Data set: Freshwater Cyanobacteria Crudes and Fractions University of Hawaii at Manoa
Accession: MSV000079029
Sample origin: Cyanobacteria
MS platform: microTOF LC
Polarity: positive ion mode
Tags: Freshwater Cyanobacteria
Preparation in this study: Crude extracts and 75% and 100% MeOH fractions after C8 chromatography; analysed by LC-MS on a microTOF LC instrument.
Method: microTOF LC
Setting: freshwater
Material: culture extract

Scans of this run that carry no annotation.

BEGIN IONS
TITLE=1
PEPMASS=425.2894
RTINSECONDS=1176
169.0863 13
177.0186 4
210.9637 10
272.9566 9
288.1487 11
288.9174 15
297.2547 16
336.0881 4
340.3083 9
345.1349 7
356.1399 15
357.1668 13
379.3010 10
381.6883 15
385.1083 5
387.0999 12
409.8749 11
422.2398 12
422.3577 7
423.0523 4
423.3602 12
425.2869 100
END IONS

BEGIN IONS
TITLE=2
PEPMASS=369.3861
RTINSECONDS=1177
211.1397 3
218.0872 2
236.2126 2
238.1466 3
324.3257 100
325.3300 23
352.3486 2
367.1588 5
END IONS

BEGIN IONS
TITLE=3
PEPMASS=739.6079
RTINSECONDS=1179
226.9586 3
267.0491 3
304.9643 4
311.2863 3
357.1390 3
371.3235 3
455.9478 3
457.8963 3
458.2636 3
462.1894 3
483.8993 3
529.2977 3
574.7736 5
582.6094 3
631.3951 3
650.4602 6
661.0964 4
709.1759 3
736.0150 3
736.9773 4
737.5854 4
739.6042 100
END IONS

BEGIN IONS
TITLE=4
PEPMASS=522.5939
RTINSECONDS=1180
176.8066 6
270.3145 5
288.1595 5
290.8928 4
298.3590 11
298.9937 6
348.9944 4
355.1421 6
371.1916 6
381.2899 5
385.1959 5
395.2442 6
413.2537 13
413.6649 6
436.2385 7
440.8438 5
472.9959 6
482.2461 4
507.1979 7
518.3123 6
520.3170 4
522.5952 100
END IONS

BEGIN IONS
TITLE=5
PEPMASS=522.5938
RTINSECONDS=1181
184.8899 14
185.8880 8
232.1158 17
236.9872 18
289.9151 11
292.8858 10
297.1558 13
298.3548 29
299.0268 10
312.8853 20
315.1445 13
343.9989 10
357.1547 23
385.1583 10
413.2556 9
414.2615 11
438.1177 13
442.2101 8
456.9828 9
481.0010 11
520.2681 20
522.5937 100
END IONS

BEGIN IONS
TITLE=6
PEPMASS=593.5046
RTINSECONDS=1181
216.9215 12
228.0547 13
283.2678 9
312.3105 10
313.0658 15
313.3322 14
315.1671 12
323.2302 13
336.3803 9
340.3746 16
412.1365 14
435.7992 13
475.2028 10
515.4428 10
527.3636 10
551.2999 13
551.5394 13
589.4299 12
590.4144 12
591.3846 11
591.5839 9
593.5108 100
END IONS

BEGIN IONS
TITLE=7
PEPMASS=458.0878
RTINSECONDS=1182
169.0531 13
218.7938 10
221.1290 10
222.0874 14
234.0959 14
236.1245 10
247.1058 16
248.1085 19
249.1004 13
250.1680 13
262.1502 11
276.1287 14
287.1216 12
290.1537 100
291.1561 25
303.9299 11
326.1305 34
327.2192 15
339.0512 10
356.3805 13
371.1622 12
410.8564 12
END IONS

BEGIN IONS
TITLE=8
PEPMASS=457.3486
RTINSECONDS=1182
158.1535 5
204.9703 5
210.0976 13
220.1090 6
234.0914 5
234.2865 5
235.0971 5
236.1229 5
247.1447 6
263.1467 5
290.1530 21
291.1561 9
298.0998 5
326.1267 15
328.1331 7
328.8355 6
336.0414 5
371.0836 7
372.1810 7
437.4242 5
455.2760 8
457.3480 100
END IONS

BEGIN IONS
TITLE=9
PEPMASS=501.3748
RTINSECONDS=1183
114.1402 8
301.2023 6
311.1064 11
315.7559 8
358.2241 11
361.2830 5
364.8905 8
367.1833 11
369.2382 9
370.1084 15
405.2037 9
414.2875 13
418.1108 8
435.2405 8
444.4246 6
456.3153 8
457.3644 11
498.3505 7
499.3614 11
501.3715 100
END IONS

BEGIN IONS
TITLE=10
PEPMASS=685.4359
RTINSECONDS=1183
171.1482 17
283.2570 20
304.9643 12
311.1176 27
314.2964 14
325.0320 17
343.9871 14
357.9225 12
368.1978 11
371.2252 12
395.2442 11
435.2671 16
466.2272 15
487.3409 16
498.2651 11
584.3801 14
590.4828 12
596.1501 11
597.4894 19
620.5284 11
625.1318 13
685.4376 100
END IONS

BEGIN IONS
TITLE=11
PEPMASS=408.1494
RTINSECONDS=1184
168.0808 9
182.0945 10
208.1142 23
221.1195 9
222.1200 9
223.1275 11
235.1362 12
248.1455 9
262.1587 32
263.1702 24
272.0485 15
276.1751 71
278.1885 63
279.1890 19
340.1110 100
341.1161 14
342.1141 35
343.1180 16
358.1195 28
359.1295 12
360.1290 25
367.1259 16
END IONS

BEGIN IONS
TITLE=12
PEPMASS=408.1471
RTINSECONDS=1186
168.0766 14
169.0863 16
207.1041 27
208.1125 29
220.1045 12
222.1224 18
234.1329 24
246.0210 20
262.1573 50
273.0545 13
274.0488 27
276.1736 44
277.1775 12
278.1905 45
279.1915 17
290.0671 14
340.1109 100
341.1157 25
342.1084 45
358.1208 54
360.1331 21
367.1184 14
END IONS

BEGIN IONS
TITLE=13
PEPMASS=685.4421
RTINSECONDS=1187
158.0173 10
281.0620 14
299.0599 11
353.1628 9
354.1577 16
362.3379 9
371.1600 28
377.1810 10
405.2165 13
407.9672 14
468.8874 12
519.2628 15
585.4747 8
587.4352 9
591.1646 9
599.8914 13
600.3286 11
650.5835 9
660.4574 10
681.3099 8
683.6270 10
685.4368 100
END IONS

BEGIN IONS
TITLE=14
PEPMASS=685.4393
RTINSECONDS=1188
236.9872 13
300.2847 13
311.2931 9
349.2802 9
363.2728 8
377.4039 10
403.1276 12
448.3168 9
485.1200 13
515.0232 8
525.8423 18
551.3448 8
629.6024 8
642.3016 12
661.9326 13
665.0030 10
681.9922 13
682.2586 8
682.5250 18
683.0117 13
683.4399 15
685.4410 100
END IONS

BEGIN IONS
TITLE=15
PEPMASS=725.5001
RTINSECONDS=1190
255.0716 10
293.0276 11
320.1205 10
343.0183 11
384.1410 10
388.9834 11
409.2686 10
495.4214 17
552.3105 13
559.5124 11
609.3900 12
614.2779 12
616.5867 10
619.1853 10
627.7963 13
655.5519 13
685.4337 100
686.4492 52
711.2314 14
720.5266 11
722.4824 15
725.5002 85
END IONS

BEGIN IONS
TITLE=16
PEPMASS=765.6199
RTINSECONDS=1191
355.1541 7
357.1390 5
366.3043 6
383.1343 7
395.3329 7
450.9661 7
463.3824 5
472.3169 5
483.3386 10
483.4507 5
511.3986 6
541.8664 8
553.4272 6
555.1982 6
560.2563 5
659.6222 5
663.2946 6
678.5098 7
721.3310 5
762.5050 7
763.5220 13
765.6271 100
END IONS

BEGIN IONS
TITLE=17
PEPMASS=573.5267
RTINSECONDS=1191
213.1451 13
236.9774 9
253.0091 11
263.0847 9
277.1593 9
284.2879 10
297.2987 8
337.9254 13
352.9951 13
355.1061 13
356.1519 11
370.1574 10
381.2716 8
384.0207 5
418.2542 10
421.0225 7
527.3783 7
570.4811 11
571.1573 4
571.3973 10
571.5594 8
573.5292 100
END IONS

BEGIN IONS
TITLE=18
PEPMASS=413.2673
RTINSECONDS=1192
185.1153 12
195.1078 12
248.0451 12
250.9752 13
262.1622 24
274.0424 12
276.1851 19
277.1642 12
278.1873 17
279.2114 14
301.1348 53
302.1404 50
331.3255 22
341.2144 17
342.1014 56
343.1107 24
344.1290 13
345.1230 15
360.1195 13
363.0055 13
411.2958 13
413.2661 100
END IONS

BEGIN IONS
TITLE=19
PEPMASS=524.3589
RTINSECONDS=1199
186.8801 4
192.0480 4
226.9586 3
240.9683 4
253.8717 6
291.8286 4
298.3438 6
302.8529 6
322.8407 5
345.2415 4
358.2241 4
360.2901 6
385.1708 11
389.0840 5
436.0121 4
494.5725 4
508.9653 4
521.5682 4
522.2817 6
522.3983 4
522.5936 84
524.3596 100
END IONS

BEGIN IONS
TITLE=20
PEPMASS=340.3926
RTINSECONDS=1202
190.0040 8
201.0467 8
213.1079 6
220.8731 6
223.1241 6
230.9034 6
239.1609 7
248.8791 6
248.9495 4
253.1511 7
255.8561 6
259.8892 6
270.8963 8
277.1006 6
282.9246 7
293.8357 5
294.1417 8
295.9483 4
296.2985 9
326.1132 9
338.1715 4
340.3934 100
END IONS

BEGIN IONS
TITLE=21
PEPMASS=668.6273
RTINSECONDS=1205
156.0780 9
181.0813 11
184.1106 14
194.0940 34
208.1125 20
259.0062 9
278.1912 100
279.1920 25
332.1015 17
350.1218 28
351.1302 18
359.1201 23
377.1345 18
386.1284 20
404.1309 25
452.8225 9
470.7804 10
578.3705 10
622.0333 53
623.0312 18
640.8969 10
663.3200 16
END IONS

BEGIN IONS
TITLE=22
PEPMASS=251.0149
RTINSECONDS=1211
54.9934 13
198.9283 16
207.1389 4
215.0336 17
216.0462 20
217.0436 24
235.9920 100
236.1832 4
236.8793 4
236.9970 15
237.9939 50
238.9835 7
240.8496 11
240.9683 4
251.0112 84
END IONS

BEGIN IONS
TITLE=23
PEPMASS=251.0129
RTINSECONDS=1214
141.0467 14
160.9151 13
168.9288 9
176.0023 8
178.0208 8
185.9228 15
186.9498 9
187.1939 5
201.0196 16
202.2234 9
203.9312 14
215.0385 13
216.0399 18
217.0248 14
219.8795 7
228.1029 5
235.9871 100
236.8597 5
237.0035 13
237.9889 43
238.9933 14
240.8496 6
END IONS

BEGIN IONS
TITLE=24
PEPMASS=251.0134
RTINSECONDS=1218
132.8861 4
173.0045 15
173.8944 13
181.1043 6
189.9074 12
201.0105 5
205.9022 15
215.0385 13
216.0493 12
216.1523 5
217.0342 12
224.0009 8
234.1207 11
235.8698 11
235.9878 100
236.1930 4
236.9714 9
237.9876 22
238.9933 9
239.9798 13
245.8813 12
251.0117 100
END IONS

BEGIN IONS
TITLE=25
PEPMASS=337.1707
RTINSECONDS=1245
165.1720 27
167.0616 38
185.1326 17
193.0829 24
194.1029 19
195.1078 15
201.0469 100
203.0401 16
219.1051 22
220.1064 26
221.1195 22
232.8350 18
238.9243 22
256.1009 21
256.9559 24
278.1936 58
280.1223 15
292.9731 19
300.9700 16
303.1727 27
304.1884 15
313.1560 20
END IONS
